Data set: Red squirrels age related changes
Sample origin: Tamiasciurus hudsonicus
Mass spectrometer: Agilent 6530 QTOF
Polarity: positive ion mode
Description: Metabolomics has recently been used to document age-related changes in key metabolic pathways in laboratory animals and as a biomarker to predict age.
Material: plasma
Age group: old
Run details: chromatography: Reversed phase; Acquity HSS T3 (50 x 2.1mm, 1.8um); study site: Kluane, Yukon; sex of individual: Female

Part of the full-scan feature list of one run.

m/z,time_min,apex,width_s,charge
317.212,18.55,7.5e3,7,1
285.104,18.57,8.5e3,5,1
238.114,18.57,6.6e3,4,-
254.085,18.57,5.7e3,6,-
295.117,18.57,5.2e3,4,1
375.216,18.58,9.6e3,5,1
460.270,18.58,8.8e3,6,-
771.409,18.58,7.2e3,4,1
404.302,18.59,1.2e4,6,-
851.399,18.60,1.7e4,4,1
716.420,18.60,6.9e3,4,1
227.085,18.60,6.4e3,5,2
453.172,18.60,4.8e3,5,-
418.262,18.61,4.8e3,5,-
119.086,18.61,4.5e3,5,-
337.203,18.62,9.8e3,4,1
446.255,18.62,7.5e3,6,1
365.230,18.62,4.6e3,30,-
373.209,18.64,3.8e3,7,1
359.220,18.65,7.0e3,9,-
301.216,18.66,9.9e3,7,-
319.226,18.67,6.0e3,8,1
327.167,18.67,5.3e3,4,-
253.146,18.68,5.4e3,4,-
181.158,18.68,4.3e3,5,-
199.170,18.69,7.6e3,6,1
239.163,18.69,7.4e3,6,1
456.332,18.69,5.6e3,5,-
337.233,18.72,3.6e3,14,-
343.224,18.74,7.4e3,7,1
295.197,18.76,7.1e3,3,-
158.010,18.76,3.3e3,53,-
237.149,18.78,1.3e4,4,1
155.142,18.78,4.9e3,9,1
277.183,18.79,3.9e3,10,-
323.185,18.81,3.8e3,6,-
293.209,18.83,5.0e3,9,-
304.301,18.84,1.1e4,7,1
291.164,18.84,3.2e3,4,-
351.216,18.85,1.4e4,12,1
407.242,18.86,6.6e3,5,1
367.246,18.87,1.8e4,11,1
311.222,18.87,6.9e3,9,1
357.205,18.88,1.3e4,6,1
477.301,18.88,1.4e4,5,1
333.205,18.88,8.8e3,9,-
317.212,18.89,4.1e3,6,-
198.186,18.91,3.7e3,5,-
358.296,18.92,8.6e3,5,-
243.137,18.93,6.8e3,6,1
295.227,18.94,7.8e3,6,-
534.332,18.98,4.0e3,4,-
516.325,18.98,3.5e3,5,1
580.370,19.01,1.4e4,6,1
323.218,19.01,6.1e3,5,1
209.191,19.03,2.3e4,5,1
447.165,19.03,5.4e3,5,1
144.586,19.03,3.9e3,5,-
151.148,19.03,3.5e3,4,-
223.206,19.03,1.8e4,3,1
135.117,19.03,1.5e4,5,1
153.128,19.03,1.3e4,5,1
244.228,19.03,6.6e3,5,1
311.154,19.03,4.8e3,5,-
339.213,19.03,4.3e3,5,-
224.208,19.03,3.4e3,4,-
95.086,19.03,3.3e3,6,-
477.299,19.04,1.6e4,5,1
373.235,19.04,6.2e3,6,1
265.174,19.04,4.9e3,4,-
121.099,19.04,3.9e3,5,1
330.264,19.06,5.3e3,5,-
486.285,19.06,3.4e3,5,1
143.959,19.07,8.6e3,7,-
479.336,19.08,1.1e4,5,1
519.330,19.08,1.1e4,5,1
461.324,19.08,3.7e3,6,-
319.200,19.09,5.4e3,3,-
331.196,19.10,3.5e3,5,-
265.178,19.11,8.4e3,9,1
357.205,19.12,8.3e3,5,1
317.211,19.12,7.6e3,5,1
128.988,19.13,6.9e3,430,-
365.228,19.13,3.4e3,5,1
167.143,19.13,7.3e3,5,-
328.232,19.13,5.8e3,4,-
227.167,19.13,3.8e3,6,-
365.232,19.13,3.7e3,7,1
343.225,19.16,7.4e3,6,1
370.296,19.18,1.4e4,5,1
576.331,19.18,3.7e3,5,1
333.206,19.18,5.9e3,9,1
143.961,19.19,9.3e3,103,-
394.296,19.19,5.2e3,5,-
343.295,19.23,1.3e4,5,1
167.013,19.23,6.9e3,485,-
265.175,19.26,3.8e3,2,-
295.225,19.28,8.2e3,5,1
313.238,19.28,3.8e3,7,-
144.586,19.28,3.5e3,4,-
209.191,19.28,1.7e4,5,1
353.230,19.28,1.3e4,5,1
223.206,19.28,1.3e4,5,1
153.127,19.28,1.1e4,5,1
167.143,19.28,7.2e3,5,1
121.099,19.28,3.7e3,6,-
135.117,19.29,1.2e4,5,1
244.227,19.29,6.3e3,5,-
311.160,19.29,4.8e3,5,-
277.215,19.29,4.0e3,5,1
395.207,19.30,7.1e3,5,1
355.217,19.30,4.3e3,4,-
337.234,19.34,5.3e3,14,-
233.190,19.35,6.3e3,3,-
407.241,19.36,1.8e4,5,1
281.174,19.36,7.6e3,5,1
299.165,19.38,9.9e3,4,1
319.223,19.38,3.4e3,16,-
325.234,19.41,6.5e3,5,1
255.136,19.41,5.5e3,5,1
400.306,19.43,5.6e3,6,-
440.297,19.44,4.0e3,6,-
265.179,19.44,8.5e3,6,1
243.196,19.45,3.8e3,4,-
387.215,19.46,3.5e3,7,1
273.184,19.47,5.0e3,7,-
186.984,19.47,3.4e3,128,-
267.159,19.49,1.2e4,5,1
258.243,19.49,5.1e3,5,-
409.257,19.50,1.1e4,6,1
263.165,19.51,4.8e3,6,-
285.149,19.52,8.7e3,5,1
309.206,19.52,8.4e3,6,1
331.191,19.53,1.2e4,5,1
235.168,19.53,4.6e3,5,1
126.979,19.55,9.3e3,276,-
512.336,19.58,1.3e4,5,1
337.234,19.58,6.0e3,7,-
421.202,19.59,4.4e3,4,-
279.230,19.59,3.3e3,5,-
301.216,19.59,2.1e4,6,1
359.220,19.59,2.1e4,5,1
319.226,19.59,4.9e3,6,1
373.235,19.59,3.2e3,7,-
317.213,19.60,7.1e3,11,-
371.221,19.60,3.9e3,6,1
458.348,19.61,5.8e3,5,-
343.226,19.63,6.9e3,5,1
263.167,19.63,4.6e3,3,1
303.225,19.63,4.2e3,7,-
303.158,19.64,1.3e4,5,1
293.211,19.65,1.6e4,10,1
536.333,19.65,7.7e3,6,1
140.995,19.66,3.4e3,13,-
286.637,19.67,4.3e3,6,1
420.278,19.67,3.4e3,5,-
289.187,19.68,3.3e3,3,-
556.303,19.69,5.2e3,5,1
565.305,19.69,7.7e3,5,1
357.207,19.69,7.1e3,7,1
313.236,19.73,5.8e3,6,1
311.222,19.74,1.7e4,10,1
285.222,19.74,1.4e4,5,1
606.339,19.74,6.9e3,8,1
396.311,19.76,9.3e3,5,1
291.196,19.77,2.2e4,5,1
513.320,19.77,5.3e3,5,1
267.194,19.79,7.8e3,5,-
479.337,19.79,5.6e3,4,1
227.201,19.79,5.2e3,5,1
501.319,19.79,3.3e3,6,1
297.206,19.80,9.3e3,3,1
113.964,19.80,4.0e3,444,-
435.201,19.81,1.5e4,5,1
237.184,19.82,4.1e3,6,1
309.200,19.82,4.0e3,5,-
251.172,19.83,4.1e3,3,-
319.226,19.83,3.3e3,11,-
184.988,19.84,8.3e3,320,-
357.206,19.84,9.0e3,5,1
337.235,19.85,9.3e3,4,1
359.217,19.85,6.3e3,10,-
221.152,19.85,5.2e3,6,-
349.061,19.86,2.2e4,4,1
235.170,19.86,2.0e4,5,1
327.080,19.86,1.4e4,4,1
286.637,19.86,5.3e3,8,-
239.165,19.87,1.2e4,4,1
365.232,19.87,9.3e3,9,1
263.164,19.88,1.0e4,4,1
556.303,19.88,5.7e3,7,1
606.344,19.89,6.7e3,5,1
399.204,19.89,3.6e3,12,1
578.346,19.89,3.6e3,8,1
332.279,19.92,4.8e3,5,-
291.192,19.95,9.7e3,7,-
265.179,19.97,6.1e3,11,-
289.178,19.97,3.4e3,5,-
367.228,19.97,3.2e3,3,-
301.186,19.98,9.5e3,2,-
185.153,19.98,7.6e3,6,-
311.121,19.98,7.1e3,5,1
296.223,19.98,7.0e3,5,-
280.100,19.98,4.9e3,4,-
223.104,19.98,3.3e3,5,-
167.143,19.99,3.7e3,7,-
536.334,19.99,2.1e4,5,1
420.278,19.99,7.4e3,5,-
518.324,19.99,4.9e3,6,-
407.241,20.00,1.4e4,5,1
558.318,20.00,1.2e4,5,1
367.240,20.01,4.1e3,2,1
519.317,20.02,3.8e3,4,1
311.214,20.02,3.7e3,7,-
552.329,20.03,1.4e4,6,1
445.332,20.03,1.1e4,5,1
299.120,20.03,8.0e3,6,1
574.313,20.03,6.7e3,6,1
268.101,20.03,4.8e3,6,-
526.409,20.03,4.3e3,5,1
743.508,20.03,4.0e3,4,2
263.198,20.03,3.5e3,4,-
961.698,20.04,1.8e4,3,1
606.333,20.04,1.2e4,5,1
463.342,20.04,1.0e4,5,-
252.128,20.04,7.0e3,6,-
691.445,20.04,6.4e3,5,1
622.304,20.04,5.5e3,6,1
299.257,20.04,5.4e3,5,1
371.212,20.04,3.6e3,8,-
581.290,20.04,3.3e3,6,-
635.379,20.04,3.2e3,3,-
331.190,20.04,2.1e4,5,1
339.251,20.04,1.5e4,5,1
309.199,20.04,5.1e3,5,-
346.259,20.04,5.0e3,5,-
379.246,20.04,4.5e3,8,1
309.128,20.04,4.3e3,7,-
612.292,20.04,3.8e3,7,1
597.333,20.04,3.7e3,7,-
349.233,20.04,3.5e3,7,-
265.183,20.05,3.9e3,7,-
307.194,20.07,3.3e3,9,-
307.190,20.08,3.3e3,9,-
289.182,20.09,3.5e3,11,-
372.311,20.10,7.9e3,5,1
330.263,20.11,8.2e3,7,-
354.247,20.11,5.4e3,5,-
534.320,20.12,1.5e4,5,1
365.230,20.12,1.1e4,12,1
464.285,20.13,1.1e4,9,-
351.211,20.13,6.6e3,8,-
522.287,20.13,5.8e3,9,1
356.278,20.13,3.5e3,10,-
277.212,20.14,4.2e3,14,1
643.419,20.14,1.7e4,4,1
349.177,20.14,7.5e3,5,-
195.602,20.14,3.9e3,4,-
396.164,20.14,3.3e3,10,-
175.089,20.15,1.0e4,5,2
465.287,20.15,3.8e3,8,-
432.333,20.19,8.2e3,5,1
297.143,20.20,7.8e3,5,-
303.158,20.20,4.9e3,5,-
539.356,20.21,2.0e4,4,1
111.044,20.21,9.4e3,5,-
344.130,20.21,6.8e3,5,1
226.039,20.21,6.3e3,4,-
71.086,20.21,5.6e3,5,-
338.165,20.21,5.0e3,5,-
57.071,20.21,3.9e3,5,-
249.185,20.22,9.8e3,6,1
354.139,20.22,6.1e3,5,-
101.060,20.22,4.6e3,4,-
365.139,20.22,4.3e3,6,-
221.154,20.22,4.0e3,5,1
349.180,20.23,5.3e3,2,1
643.418,20.24,2.0e4,4,1
389.233,20.24,3.4e3,10,-
211.134,20.24,6.7e3,5,1
301.142,20.24,5.2e3,4,-
295.227,20.25,1.3e4,6,-
359.221,20.25,1.0e4,5,-
573.375,20.25,7.1e3,4,1
227.166,20.25,6.1e3,4,1
195.138,20.25,4.6e3,5,1
140.068,20.25,3.5e3,5,-
181.158,20.26,7.5e3,5,1
277.215,20.26,5.8e3,6,-
387.217,20.26,5.5e3,8,1
223.169,20.26,4.3e3,4,-
351.200,20.27,5.1e3,3,-
163.148,20.27,4.2e3,5,-
536.336,20.29,7.5e3,6,1
267.195,20.29,5.2e3,7,1
310.236,20.30,4.9e3,4,-
345.240,20.30,4.2e3,6,-
288.253,20.30,3.4e3,4,-
251.200,20.32,7.0e3,7,1
226.152,20.32,4.8e3,5,-
295.225,20.33,4.5e3,5,-
351.214,20.34,3.5e3,6,-
552.331,20.34,8.8e3,7,1
179.143,20.35,6.2e3,6,1
325.195,20.35,5.4e3,3,-
277.184,20.36,6.6e3,3,-
635.377,20.36,3.4e3,6,-
237.185,20.36,3.4e3,7,-
307.194,20.37,4.3e3,2,-
323.122,20.39,3.7e3,4,-
221.154,20.39,8.2e3,5,1
159.573,20.39,4.0e3,5,-
338.239,20.40,1.9e4,6,1
279.231,20.40,1.4e4,5,1
315.253,20.40,1.3e4,4,-
297.242,20.40,1.2e4,5,1
353.205,20.40,5.4e3,5,1
177.104,20.40,5.1e3,5,2
391.247,20.40,4.3e3,11,1
437.217,20.40,3.5e3,8,1
373.237,20.41,4.8e3,6,-
341.210,20.41,4.0e3,5,1
404.265,20.42,6.7e3,4,-
369.226,20.42,4.8e3,4,-
295.197,20.44,6.0e3,2,-
285.221,20.44,4.3e3,5,-
255.198,20.45,4.4e3,5,-
389.231,20.45,3.3e3,12,-
347.222,20.46,5.0e3,12,-
333.226,20.46,4.6e3,3,-
317.212,20.47,6.6e3,6,-
391.268,20.49,3.4e3,3,-
291.195,20.50,1.4e4,8,1
279.231,20.50,6.7e3,4,-
269.212,20.50,4.7e3,5,1
381.262,20.51,1.0e4,6,1
249.183,20.52,4.0e3,10,-
200.201,20.53,1.4e4,4,1
289.182,20.53,4.9e3,8,-
318.300,20.53,3.8e3,6,-
416.266,20.54,9.3e3,5,1
332.331,20.54,4.4e3,7,-
437.192,20.54,4.2e3,4,1
222.183,20.54,3.5e3,5,-
263.198,20.54,3.4e3,4,-
179.143,20.54,2.1e4,5,1
205.196,20.54,2.1e4,5,1
383.222,20.56,7.1e3,5,1
295.228,20.57,5.8e3,4,1
251.194,20.59,3.9e3,3,-
277.191,20.59,6.9e3,4,-
373.272,20.60,9.4e3,4,1
536.335,20.61,1.0e4,5,1
431.277,20.61,6.0e3,5,-
355.261,20.61,4.6e3,4,-
365.137,20.63,2.2e4,8,1
163.076,20.63,5.3e3,7,1
309.239,20.63,3.3e3,4,-
349.236,20.64,1.3e4,6,1
344.278,20.64,3.8e3,5,-
365.228,20.65,1.3e4,8,1
262.180,20.67,5.9e3,6,-
262.181,20.68,6.2e3,5,-
398.327,20.70,8.5e3,5,1
339.194,20.70,8.3e3,5,-
339.244,20.70,4.5e3,7,-
355.224,20.70,4.4e3,4,-
142.970,20.70,3.5e3,27,-
317.211,20.71,2.0e4,5,1
311.222,20.71,1.3e4,9,-
357.272,20.71,4.7e3,4,-
300.289,20.72,4.9e3,4,-
267.180,20.73,3.9e3,3,-
293.211,20.77,1.9e4,9,1
345.240,20.77,9.3e3,4,-
332.236,20.78,4.4e3,5,-
332.232,20.79,4.5e3,6,-
149.024,20.81,9.6e3,5,-
381.261,20.81,6.9e3,8,-
397.224,20.81,4.5e3,4,1
579.296,20.81,3.5e3,3,1
249.184,20.81,3.4e3,3,-
299.203,20.82,6.4e3,4,1
295.227,20.82,5.4e3,5,1
302.216,20.82,4.4e3,7,-
287.238,20.83,1.0e4,8,-
357.214,20.83,4.0e3,6,-
567.306,20.84,9.7e3,3,1
273.184,20.85,4.0e3,2,-
533.336,20.86,1.7e4,5,1
312.230,20.86,1.5e4,5,1
98.985,20.86,1.3e4,5,-
351.126,20.86,1.2e4,5,1
74.097,20.86,8.5e3,5,-
57.071,20.86,8.2e3,6,1
639.400,20.86,7.4e3,4,1
367.100,20.86,3.5e3,5,-
306.658,20.86,3.3e3,4,-
155.047,20.87,1.6e4,5,-
533.339,20.87,1.6e4,5,1
